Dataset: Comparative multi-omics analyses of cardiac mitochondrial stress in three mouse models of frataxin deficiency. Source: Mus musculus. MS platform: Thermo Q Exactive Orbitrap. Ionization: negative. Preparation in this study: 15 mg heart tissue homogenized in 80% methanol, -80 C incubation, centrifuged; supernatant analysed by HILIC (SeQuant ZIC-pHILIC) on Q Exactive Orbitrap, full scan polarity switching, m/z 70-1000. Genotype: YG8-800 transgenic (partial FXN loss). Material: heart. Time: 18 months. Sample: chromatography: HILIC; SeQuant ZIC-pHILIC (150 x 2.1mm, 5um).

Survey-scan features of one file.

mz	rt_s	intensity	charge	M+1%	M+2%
109.008	584	2.9e4	-	-	-
119.038	584	2.6e4	-	-	-
139.007	584	2.4e4	-	-	-
343.069	584	2.3e4	-	-	-
188.021	585	3.2e5	-	-	-
274.177	585	2.9e5	1	12	-
270.065	585	1.3e5	-	-	-
454.240	585	1.1e5	-	-	-
341.072	585	7.0e4	-	-	-
228.051	585	5.5e4	-	-	-
240.055	585	5.1e4	-	-	-
304.027	585	3.9e4	-	-	-
494.201	585	3.3e4	-	-	-
406.902	585	3.2e4	-	-	-
452.139	585	3.0e4	-	-	-
177.092	585	2.5e4	-	-	-
83.014	585	2.4e4	-	-	-
145.999	585	2.4e4	-	-	-
436.165	586	2.3e5	-	-	-
141.980	586	1.9e5	-	-	-
341.150	586	1.5e5	-	-	-
391.571	586	1.3e5	2	31	-
132.030	586	1.0e5	-	-	-
215.039	586	9.9e4	-	-	-
152.044	586	9.6e4	-	-	-
163.061	586	9.3e4	-	-	-
308.099	586	6.1e4	-	-	-
589.216	586	4.9e4	-	-	-
104.035	586	4.4e4	-	-	-
343.122	586	4.1e4	-	-	-
349.161	586	4.1e4	-	-	-
463.093	586	4.0e4	-	-	-
567.236	586	3.3e4	-	-	-
244.056	586	2.4e4	-	-	-
203.056	586	2.3e4	-	-	-
211.084	587	1.3e5	-	-	-
392.167	587	4.4e4	-	-	-
254.034	587	3.4e4	-	-	-
417.188	587	3.0e4	-	-	-
284.110	587	2.8e4	-	-	-
157.025	587	2.8e4	-	-	-
256.236	587	2.6e4	-	-	-
698.304	587	2.5e4	-	-	-
115.051	587	2.4e4	-	-	-
581.229	587	2.3e4	-	-	-
419.178	589	3.1e5	1	14	-
211.039	589	3.0e5	-	-	-
203.104	589	1.3e5	-	-	-
361.007	589	1.0e5	-	-	-
299.087	589	9.3e4	-	-	-
379.069	589	6.0e4	-	-	-
414.170	589	5.2e4	-	-	-
152.002	589	3.2e4	-	-	-
671.286	589	3.0e4	-	-	-
414.183	589	2.8e4	-	-	-
441.984	589	2.4e4	-	-	-
293.997	590	4.4e4	-	-	-
807.390	590	3.4e4	-	-	-
360.011	590	3.3e4	-	-	-
292.072	591	1.3e5	-	-	-
649.304	591	1.1e5	1	29	-
676.322	591	8.6e4	1	28	-
540.216	591	5.5e4	-	-	-
348.087	591	5.2e4	-	-	-
190.026	591	2.3e4	-	-	-
293.069	592	1.8e5	-	-	-
285.083	592	1.3e5	-	-	-
162.041	592	8.9e4	-	-	-
245.043	592	6.9e4	-	-	-
281.092	592	6.2e4	-	-	-
150.049	592	3.3e4	-	-	-
247.119	592	3.2e4	-	-	-
165.067	592	2.6e4	-	-	-
168.066	592	2.4e4	-	-	-
124.999	593	1.3e5	-	-	-
311.110	593	9.3e4	-	-	-
168.030	593	5.3e4	-	-	-
180.041	593	4.9e4	-	-	-
911.441	593	4.1e4	-	-	-
196.025	593	2.3e4	-	-	-
189.088	595	1.6e5	-	-	-
130.022	595	1.5e5	-	-	-
273.120	595	9.0e4	-	-	-
238.050	595	7.1e4	-	-	-
299.105	595	4.1e4	-	-	-
302.101	595	3.8e4	-	-	-
780.373	595	3.6e4	-	-	-
302.055	596	2.8e5	-	-	-
228.064	596	2.3e5	-	-	-
130.056	596	1.6e5	1	13	28
518.234	596	4.3e4	-	-	-
157.014	596	3.3e4	-	-	-
246.044	596	3.1e4	-	-	-
226.050	597	6.1e4	-	-	-
821.385	597	2.9e4	-	-	-
212.023	598	1.7e5	-	-	-
297.108	598	1.5e5	-	-	-
168.036	598	1.4e5	-	-	-
262.128	598	1.2e5	-	-	-
97.028	598	6.4e4	-	-	-
